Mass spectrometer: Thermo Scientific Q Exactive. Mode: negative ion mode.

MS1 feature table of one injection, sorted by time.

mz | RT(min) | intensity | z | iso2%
265.037 | 8.09 | 1.2e5 | - | -
173.004 | 8.10 | 7.5e5 | 1 | 37
155.911 | 8.10 | 7.0e5 | 1 | -
208.985 | 8.10 | 6.0e5 | 1 | 34
117.019 | 8.10 | 2.6e5 | - | -
258.055 | 8.11 | 6.7e5 | 1 | -
294.032 | 8.11 | 3.0e5 | - | -
197.808 | 8.11 | 2.3e5 | - | -
329.152 | 8.11 | 2.0e5 | - | -
162.839 | 8.11 | 1.5e5 | - | -
160.842 | 8.11 | 1.9e5 | - | -
192.030 | 8.11 | 1.2e5 | - | -
170.024 | 8.12 | 1.8e5 | - | -
186.924 | 8.12 | 1.9e5 | - | -
224.067 | 8.13 | 2.8e5 | - | -
305.056 | 8.13 | 2.8e5 | - | -
287.964 | 8.13 | 2.5e5 | - | -
227.999 | 8.13 | 1.7e5 | - | -
435.151 | 8.13 | 1.2e5 | - | -
136.891 | 8.14 | 5.7e5 | - | -
220.032 | 8.14 | 1.8e5 | - | -
101.060 | 8.15 | 3.7e5 | - | -
185.927 | 8.15 | 1.6e5 | - | -
197.042 | 8.16 | 1.5e5 | - | -
135.894 | 8.16 | 2.1e5 | - | -
225.026 | 8.18 | 2.6e5 | - | -
223.028 | 8.18 | 2.6e5 | - | -
87.045 | 8.20 | 2.7e5 | - | -
146.024 | 8.20 | 1.2e5 | - | -
227.103 | 8.21 | 2.2e5 | - | -
169.833 | 8.21 | 1.2e5 | - | -
373.034 | 8.21 | 1.3e5 | - | -
256.039 | 8.21 | 1.2e5 | 1 | -
114.019 | 8.21 | 1.1e5 | - | -
195.810 | 8.22 | 2.2e5 | - | -
97.965 | 8.22 | 1.5e5 | - | -
73.029 | 8.23 | 7.8e5 | - | -
199.805 | 8.24 | 1.3e5 | - | -
246.056 | 8.26 | 1.5e5 | - | -
309.043 | 8.29 | 2.2e5 | - | -
273.066 | 8.30 | 3.5e5 | 1 | -
632.300 | 8.30 | 3.0e5 | - | -
243.134 | 8.30 | 1.6e5 | - | -
124.984 | 8.30 | 4.2e5 | - | -
236.004 | 8.30 | 1.5e5 | - | -
321.051 | 8.31 | 1.3e5 | - | -
633.303 | 8.32 | 1.2e5 | 1 | -
267.095 | 8.33 | 2.1e5 | - | -
111.020 | 8.34 | 2.2e5 | - | -
155.009 | 8.36 | 3.2e5 | - | -
156.018 | 8.37 | 1.9e5 | - | -
130.051 | 8.38 | 2.8e5 | - | -
250.047 | 8.41 | 1.8e5 | - | -
115.076 | 8.44 | 2.9e5 | 1 | -
252.044 | 8.44 | 1.2e5 | - | -
276.066 | 8.45 | 1.8e5 | - | -
103.006 | 8.45 | 1.6e5 | - | -
89.052 | 8.49 | 2.2e5 | - | -
88.997 | 8.50 | 2.4e5 | - | -
307.112 | 8.50 | 2.2e5 | - | -
176.002 | 8.51 | 2.2e5 | - | -
125.900 | 8.51 | 1.6e5 | - | -
185.043 | 8.51 | 1.4e5 | 1 | 56
162.042 | 8.51 | 1.2e5 | - | -
92.034 | 8.55 | 1.3e5 | - | -
138.019 | 8.57 | 3.6e5 | - | -
147.045 | 8.57 | 3.1e5 | - | -
88.997 | 8.58 | 2.2e5 | - | -
103.007 | 8.58 | 2.2e5 | - | -
235.072 | 8.60 | 1.2e5 | - | -
188.958 | 8.62 | 1.2e5 | - | -
267.073 | 8.62 | 2.3e5 | - | -
99.008 | 8.63 | 4.1e5 | - | -
190.043 | 8.63 | 8.2e5 | 1 | 4
174.016 | 8.65 | 2.3e5 | - | -
151.026 | 8.67 | 4.5e5 | 1 | 5
114.038 | 8.67 | 2.0e5 | - | -
125.900 | 8.69 | 2.1e5 | - | -
144.103 | 8.70 | 1.9e5 | - | -
158.028 | 8.70 | 1.8e5 | - | -
333.091 | 8.70 | 1.7e5 | - | -
164.140 | 8.71 | 3.2e5 | - | -
130.051 | 8.73 | 3.1e5 | - | -
88.040 | 8.73 | 2.1e5 | - | -
186.103 | 8.73 | 3.5e5 | - | -
164.137 | 8.75 | 4.0e5 | - | -
114.936 | 8.75 | 2.2e5 | - | -
164.003 | 8.75 | 5.0e5 | - | -
125.900 | 8.75 | 2.3e5 | - | -
366.063 | 8.76 | 1.2e5 | - | -
106.041 | 8.76 | 1.2e5 | - | -
138.019 | 8.77 | 3.4e5 | - | -
217.998 | 8.78 | 5.4e5 | 1 | -
217.119 | 8.78 | 1.4e5 | - | -
158.061 | 8.79 | 2.0e5 | - | -
281.248 | 8.79 | 1.2e5 | - | -
88.040 | 8.80 | 5.4e5 | - | -
218.202 | 8.81 | 2.9e5 | - | -
219.077 | 8.81 | 1.8e5 | - | -
218.000 | 8.81 | 7.7e5 | 1 | -
129.019 | 8.81 | 3.5e5 | - | -
88.040 | 8.82 | 6.1e5 | - | -
322.077 | 8.82 | 5.1e5 | - | -
276.061 | 8.82 | 5.0e5 | - | -
257.080 | 8.82 | 2.5e5 | - | -
283.103 | 8.82 | 2.1e5 | - | -
115.076 | 8.83 | 3.1e5 | - | -
132.868 | 8.83 | 1.9e5 | - | -
445.199 | 8.83 | 3.2e5 | 1 | -
119.035 | 8.83 | 3.1e5 | - | -
164.001 | 8.83 | 1.4e5 | - | -
400.054 | 8.83 | 1.4e5 | 1 | -
321.080 | 8.83 | 1.4e5 | - | -
244.099 | 8.83 | 1.3e5 | - | -
146.082 | 8.84 | 9.1e5 | 1 | -
303.080 | 8.84 | 6.2e5 | 1 | -
164.139 | 8.84 | 6.0e5 | 1 | -
278.058 | 8.84 | 1.7e5 | - | -
364.123 | 8.84 | 1.6e5 | - | -
88.040 | 8.84 | 6.6e5 | - | -
300.106 | 8.84 | 2.2e5 | 1 | -
125.900 | 8.85 | 2.7e5 | - | -
239.059 | 8.87 | 1.5e5 | - | -
218.204 | 8.87 | 5.8e5 | 1 | -
115.040 | 8.87 | 3.7e5 | - | -
197.808 | 8.87 | 3.0e5 | - | -
195.810 | 8.87 | 2.6e5 | - | -
199.805 | 8.87 | 1.8e5 | - | -
303.029 | 8.88 | 5.6e5 | 1 | -
73.029 | 8.88 | 5.4e5 | - | -
164.004 | 8.88 | 6.9e5 | 1 | -
285.085 | 8.88 | 1.4e5 | - | -
164.137 | 8.90 | 7.4e5 | - | -
218.002 | 8.91 | 3.3e5 | 1 | -
115.040 | 8.93 | 3.9e5 | - | -
138.019 | 8.93 | 3.7e5 | - | -
114.936 | 8.93 | 2.8e5 | - | -
171.102 | 8.93 | 1.4e5 | - | -
130.039 | 8.95 | 3.8e5 | - | -
199.037 | 8.97 | 6.3e5 | - | -
351.132 | 8.97 | 1.2e5 | - | -
119.947 | 8.97 | 4.6e5 | - | -
142.066 | 8.98 | 1.2e5 | - | -
105.989 | 8.98 | 8.6e5 | - | -
115.040 | 8.98 | 3.9e5 | - | -
200.048 | 8.98 | 2.1e5 | - | -
164.005 | 8.99 | 9.1e5 | - | -
101.060 | 8.99 | 3.1e5 | - | -
166.075 | 9.00 | 2.6e5 | - | -
222.030 | 9.00 | 2.5e5 | - | -
116.050 | 9.01 | 4.0e5 | - | -
148.048 | 9.01 | 3.1e5 | - | -
286.911 | 9.01 | 1.4e5 | - | -
368.161 | 9.01 | 1.2e5 | 1 | -
130.039 | 9.02 | 7.2e5 | 1 | -
246.074 | 9.02 | 6.7e5 | - | -
260.059 | 9.02 | 4.3e5 | - | -
261.041 | 9.02 | 1.7e5 | - | -
218.204 | 9.03 | 1.3e5 | - | -
217.998 | 9.03 | 1.2e5 | - | -
130.134 | 9.03 | 8.6e5 | - | -
92.928 | 9.03 | 3.9e5 | - | -
119.050 | 9.04 | 1.4e5 | - | -
116.934 | 9.04 | 1.3e5 | - | -
329.151 | 9.04 | 1.3e5 | - | -
101.060 | 9.05 | 3.1e5 | - | -
165.068 | 9.05 | 3.1e5 | - | -
73.029 | 9.06 | 4.2e5 | - | -
158.061 | 9.06 | 3.4e5 | - | -
118.066 | 9.06 | 1.4e5 | - | -
164.004 | 9.06 | 9.2e5 | 1 | -
94.925 | 9.06 | 2.6e5 | - | -
121.944 | 9.06 | 1.7e5 | - | -
130.133 | 9.07 | 6.7e5 | - | -
164.136 | 9.07 | 4.7e5 | - | -
127.897 | 9.07 | 1.6e5 | - | -
164.136 | 9.09 | 5.1e5 | - | -
218.001 | 9.09 | 1.8e5 | - | -
144.045 | 9.09 | 1.6e5 | - | -
164.006 | 9.11 | 5.3e5 | 1 | -
115.076 | 9.11 | 2.6e5 | - | -
218.206 | 9.11 | 1.7e5 | - | -
112.985 | 9.12 | 1.5e5 | - | -
209.949 | 9.12 | 6.3e5 | - | -
138.019 | 9.12 | 3.6e5 | - | -
74.024 | 9.13 | 1.5e5 | - | -
302.106 | 9.13 | 6.4e5 | - | -
271.047 | 9.13 | 1.8e5 | - | -
284.096 | 9.13 | 1.5e5 | - | -
152.995 | 9.14 | 2.4e5 | - | -
224.165 | 9.14 | 4.3e5 | 1 | -
73.029 | 9.14 | 4.1e5 | - | -
101.061 | 9.14 | 2.8e5 | - | -
85.999 | 9.15 | 6.3e5 | - | -
137.035 | 9.16 | 2.5e5 | - | -
114.936 | 9.16 | 2.4e5 | - | -
196.994 | 9.16 | 2.3e5 | - | -
260.023 | 9.17 | 2.4e5 | - | -
191.019 | 9.17 | 2.3e5 | - | -
166.051 | 9.17 | 1.2e5 | - | -
